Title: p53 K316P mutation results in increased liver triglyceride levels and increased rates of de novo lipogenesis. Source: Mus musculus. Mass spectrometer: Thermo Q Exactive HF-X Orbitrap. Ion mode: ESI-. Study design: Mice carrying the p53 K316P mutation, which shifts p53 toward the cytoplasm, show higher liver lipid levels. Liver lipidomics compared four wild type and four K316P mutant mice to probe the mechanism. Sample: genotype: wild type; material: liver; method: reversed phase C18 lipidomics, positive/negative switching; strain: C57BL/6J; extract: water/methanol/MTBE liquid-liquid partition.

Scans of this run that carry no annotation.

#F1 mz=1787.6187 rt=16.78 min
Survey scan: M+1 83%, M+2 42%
m/e:
916.7446 713.6078 713.4905 559.4792 542.4608 541.4590 497.4741 335.0342 302.1847 268.9826
Intensity:
18 20 22 25 20 100 60 18 45 16

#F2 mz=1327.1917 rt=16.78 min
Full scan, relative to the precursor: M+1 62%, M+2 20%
m/e:
1254.7271 708.1807 685.9453 659.7845 614.3115 402.3503 149.0008
Intensity:
75 100 72 71 80 83 85

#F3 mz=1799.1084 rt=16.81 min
m/e:
1799.0989 905.5765 707.8091 217.9593 217.9354 158.9247
Intensity:
68 38 38 35 100 88

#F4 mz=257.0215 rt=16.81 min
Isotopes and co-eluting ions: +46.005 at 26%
m/e:
257.0208 236.9965 228.9885 216.9898 213.0139 98.0006 70.8764 61.0086 61.0056
Intensity:
49 9 11 28 100 8 8 11 14

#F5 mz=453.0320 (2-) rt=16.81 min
m/e:
453.0344 302.1912 215.5687 213.0136 143.0103 112.9845 92.9943 72.6497 62.6652 60.8419
Intensity:
100 11 51 44 24 11 9 8 8 15

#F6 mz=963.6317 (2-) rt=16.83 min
m/e:
1242.6010 1102.4790 1065.1849 849.5320 227.2009 217.2412 210.0170 160.2620 148.7806
Intensity:
20 25 24 31 100 56 82 19 18

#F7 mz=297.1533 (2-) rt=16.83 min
m/e:
297.1529 276.9911 256.9840 228.9885 184.0194 183.1382 183.0112 92.9267 61.0087 61.0057
Intensity:
100 7 6 3 2 2 8 3 3 3

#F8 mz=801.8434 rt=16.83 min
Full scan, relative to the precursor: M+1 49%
m/e:
623.7341 550.1748 447.2350 302.2301 285.0844 215.2685 158.1861 60.8854
Intensity:
50 57 51 99 58 100 45 70

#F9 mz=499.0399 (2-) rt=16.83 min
m/e:
453.0318 261.1290 213.0143 104.7601 80.9184 69.0488 67.7956 64.4979 61.0088 61.0058
Intensity:
100 22 27 17 17 16 16 17 28 20

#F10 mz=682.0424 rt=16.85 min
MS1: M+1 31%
m/e:
682.0413 566.4398 453.0334 381.0123 143.0097 61.0076
Intensity:
78 39 89 39 45 100

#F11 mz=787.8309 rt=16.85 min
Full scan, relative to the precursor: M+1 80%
m/e:
787.8256 684.2559 528.2446 421.0164 186.2387 61.0150 61.0119 59.9161
Intensity:
86 86 68 66 62 82 100 58

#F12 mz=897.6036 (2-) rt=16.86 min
m/e:
968.6379 783.4938 459.6649 410.4930 227.2010 218.8202 199.9420 141.2742 127.0776
Intensity:
35 43 27 30 100 74 35 29 27

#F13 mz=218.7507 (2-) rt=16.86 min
m/e:
215.6626 198.9992 198.9819 190.9919 178.9927 170.9865 154.9913 132.9899 60.8348 59.1641
Intensity:
100 45 76 33 46 44 19 35 26 14

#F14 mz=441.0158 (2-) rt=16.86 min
m/e:
441.0166 256.8417 233.1202 215.6486 203.9877 96.9591 75.2784 66.5778 60.8325 59.4994
Intensity:
100 7 6 36 7 15 7 8 15 7

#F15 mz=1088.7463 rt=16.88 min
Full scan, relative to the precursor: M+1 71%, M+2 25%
m/e:
1088.7407 508.3514 256.2025 225.1606 217.0330 197.1295 186.1236 169.1337 155.0815 143.1179
Intensity:
80 34 50 34 100 74 49 27 43 53

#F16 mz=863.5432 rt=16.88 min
m/e:
799.2538 660.0367 311.2882 302.1817 213.0131 61.0061
Intensity:
54 50 49 87 100 94

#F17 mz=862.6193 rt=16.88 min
m/e:
756.3072 402.6794 344.6587 124.9705 120.9875 61.0046
Intensity:
61 57 62 59 49 100

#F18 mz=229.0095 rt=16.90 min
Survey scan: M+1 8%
m/e:
229.0095
Intensity:
100

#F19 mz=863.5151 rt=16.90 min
m/e:
587.4197 250.9220 217.2021 213.0139 110.0234
Intensity:
26 23 100 45 23

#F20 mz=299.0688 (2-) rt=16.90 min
m/e:
299.0670 278.9838 257.0215 253.2534 250.9935 238.9932 232.9818 213.0140 116.9948 61.0152
Intensity:
48 42 100 9 6 7 7 8 8 8

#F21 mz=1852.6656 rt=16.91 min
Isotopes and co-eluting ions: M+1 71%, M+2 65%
m/e:
1529.8384 1529.3926 810.1213 302.1854 192.1790
Intensity:
44 39 34 100 38

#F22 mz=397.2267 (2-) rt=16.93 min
m/e:
397.2269 376.9868 356.9833 339.1976 302.1734 216.6726 96.9591 85.9616 60.7504 56.9026
Intensity:
100 12 10 10 9 38 43 11 16 10

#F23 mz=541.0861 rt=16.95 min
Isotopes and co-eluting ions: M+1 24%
m/e:
497.0959 213.0139 195.0233 147.1897
Intensity:
100 87 16 4

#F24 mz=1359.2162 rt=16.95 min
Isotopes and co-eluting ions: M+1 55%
m/e:
1343.7512 860.7329 317.9225 218.9307 171.7861 106.9778
Intensity:
44 38 34 100 36 37

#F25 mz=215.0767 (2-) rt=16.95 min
m/e:
218.9439 195.0054 194.9872 182.8584 175.0031 166.9925 128.9949 125.8721 89.9511 72.2462
Intensity:
19 31 100 27 17 73 33 31 16 16

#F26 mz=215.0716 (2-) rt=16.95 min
m/e:
218.9361 218.9140 195.0057 194.9876 167.0112 166.9917 128.9950 125.8725 60.6524 52.6530
Intensity:
17 29 23 100 15 49 38 29 18 15

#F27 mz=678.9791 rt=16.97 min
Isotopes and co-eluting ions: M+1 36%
m/e:
678.9780 654.9659 546.9805 477.0665 314.9867 284.2148 166.9921 106.9702 104.9629 61.0160
Intensity:
10 4 4 4 17 4 100 4 4 8

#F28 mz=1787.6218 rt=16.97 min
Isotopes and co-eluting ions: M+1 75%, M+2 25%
m/e:
1403.5511 559.4791 541.4650 497.4710 317.6000
Intensity:
31 34 100 76 27

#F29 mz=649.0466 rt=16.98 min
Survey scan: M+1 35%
m/e:
649.0443 302.1930 61.0051 61.0023
Intensity:
100 26 17 19

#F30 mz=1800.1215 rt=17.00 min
m/e:
1388.3890 319.9101 289.1136 217.9382 158.9246
Intensity:
31 26 34 100 32
